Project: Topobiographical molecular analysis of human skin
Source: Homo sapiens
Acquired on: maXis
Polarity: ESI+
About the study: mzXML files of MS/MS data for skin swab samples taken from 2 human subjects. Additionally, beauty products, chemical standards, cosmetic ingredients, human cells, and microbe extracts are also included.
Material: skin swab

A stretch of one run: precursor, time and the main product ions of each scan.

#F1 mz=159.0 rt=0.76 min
peak_mz: [98.0,142.0,114.0,116.0,135.9,132.0,117.9,129.0,115.0,97.0,154.0,143.0,145.5,113.0,134.0,116.0,117.0,123.5]
rel_int: [999,434,395,257,252,233,209,182,167,155,141,121,112,95,95,82,82,78]

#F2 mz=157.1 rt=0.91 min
peak_mz: [157.1,107.0,142.0,97.0,135.9,125.6,128.0,129.0,95.0,134.6]
rel_int: [999,194,107,101,79,68,63,57,55,55]

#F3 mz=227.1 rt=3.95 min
peak_mz: [227.1,187.0,163.9,144.0,179.1,206.0,213.1,227.2,115.0,198.0,122.0,184.9,224.5,182.0]
rel_int: [999,116,112,104,95,95,91,91,83,83,79,79,79,70]

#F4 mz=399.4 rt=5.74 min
peak_mz: [296.3,297.3,399.4,295.8,147.0,348.9,257.3,289.3,317.9,333.2,297.2,298.3,355.0,125.0,229.0,231.1,383.9]
rel_int: [999,309,173,72,70,67,64,64,61,58,56,56,56,53,53,53,53]

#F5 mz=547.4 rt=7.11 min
peak_mz: [311.2,293.2,547.4,329.2,330.2,312.2,294.2,545.4,255.2,189.0,313.2,519.0,199.2,541.9,291.2,491.0,111.0,213.1]
rel_int: [999,582,475,417,260,226,180,153,126,88,84,84,80,80,77,77,73,73]

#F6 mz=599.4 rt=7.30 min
peak_mz: [337.2,319.2,338.2,355.2,320.2,321.2,321.2,599.4,173.1,186.1,257.1,322.2,346.7,159.0,358.8,119.0,193.1,221.9]
rel_int: [999,824,265,178,163,137,134,119,73,67,67,67,67,64,64,61,61,61]

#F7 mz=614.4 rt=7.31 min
peak_mz: [334.2,335.2,352.2,332.2,275.1,229.1,185.0,337.2,336.2,614.4,193.0,195.0,353.2,158.0,164.2,290.1,114.0,183.0]
rel_int: [999,449,190,166,156,143,119,109,99,95,82,78,78,75,75,75,71,71]

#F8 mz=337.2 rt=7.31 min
peak_mz: [337.1,225.0,337.2,337.2,335.2,239.1,141.0,319.2,189.0,167.0,199.0,201.0,279.1,185.0,257.1,255.1,267.1,118.9]
rel_int: [999,446,429,379,223,145,136,130,125,116,113,113,93,90,84,81,81,75]

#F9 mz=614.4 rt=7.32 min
peak_mz: [334.2,335.2,352.2,276.1,332.2,337.2,193.0,336.2,602.9,614.4,147.0,154.0,224.1,278.1,319.1,124.0,133.0,189.0]
rel_int: [999,372,218,143,135,131,109,101,94,94,83,83,83,79,79,75,75,75]

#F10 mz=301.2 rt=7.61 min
peak_mz: [301.2,258.3,276.3,257.2,259.3,275.3,239.2,240.2,139.1,145.1,216.2,180.2,187.2,202.2,131.7,163.1,209.2,238.2]
rel_int: [999,492,190,179,165,66,64,64,57,53,53,51,51,51,49,49,49,49]

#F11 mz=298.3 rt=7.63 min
peak_mz: [257.2,258.3,275.3,109.1,239.2,95.1,167.1,221.2,215.2,276.3,213.0,141.1,216.2,214.0,125.1,163.1,103.1,125.1]
rel_int: [999,396,355,188,175,101,98,71,68,68,65,63,63,60,57,57,55,55]

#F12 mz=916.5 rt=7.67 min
peak_mz: [678.0,790.0,566.0,434.0,577.3,223.1,916.5,883.7,111.0,250.9,411.9,545.2,916.1,229.9,454.9,567.0,878.2,257.0]
rel_int: [999,862,588,479,397,383,370,356,342,342,329,329,329,315,315,315,301,287]
